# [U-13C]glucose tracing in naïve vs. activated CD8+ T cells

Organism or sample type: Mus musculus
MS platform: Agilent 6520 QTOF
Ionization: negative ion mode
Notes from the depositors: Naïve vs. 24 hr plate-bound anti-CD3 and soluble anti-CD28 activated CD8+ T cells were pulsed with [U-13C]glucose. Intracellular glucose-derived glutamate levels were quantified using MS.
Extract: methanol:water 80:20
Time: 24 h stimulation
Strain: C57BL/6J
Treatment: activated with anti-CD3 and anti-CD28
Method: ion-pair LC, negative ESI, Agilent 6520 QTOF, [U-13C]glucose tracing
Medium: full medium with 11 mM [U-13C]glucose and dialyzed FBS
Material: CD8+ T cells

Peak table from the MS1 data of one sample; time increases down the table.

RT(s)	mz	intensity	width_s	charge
276	296.984	1.9e3	16	-
276	78.918	1.2e3	4	-
276	272.944	3.4e3	3	-
276	1001.920	1.3e3	4	1
277	226.989	3.1e3	6	-
277	305.011	3.3e3	3	-
277	464.315	2.0e3	4	-
278	614.346	1.5e3	3	-
279	612.330	1.7e3	3	1
279	465.310	1.6e3	3	1
279	172.993	1.3e3	2	-
280	570.365	2.9e3	4	-
280	571.370	2.6e3	4	1
280	588.332	2.5e3	4	1
280	558.332	2.2e3	4	1
280	508.340	1.8e3	3	1
281	506.327	1.3e3	3	-
281	500.279	1.5e3	2	1
281	436.284	4.0e3	3	1
281	439.293	3.1e3	3	1
281	451.332	1.6e3	3	1
281	453.339	1.2e3	3	1
281	449.328	1.3e3	3	-
282	498.290	4.2e3	2	1
283	564.328	1.5e3	4	1
283	554.374	4.5e3	2	-
283	552.368	3.4e3	4	-
283	530.303	2.9e3	3	-
283	187.070	1.8e3	6	1
283	558.382	1.7e3	2	-
283	549.360	1.6e3	3	-
283	550.363	1.5e3	4	-
283	533.313	1.2e3	3	-
283	551.365	2.9e3	3	-
283	559.391	2.9e3	3	-
283	550.361	2.2e3	2	-
283	173.054	1.3e3	2	-
284	177.038	2.0e3	13	-
284	173.057	1.2e3	5	-
284	175.061	3.1e3	5	-
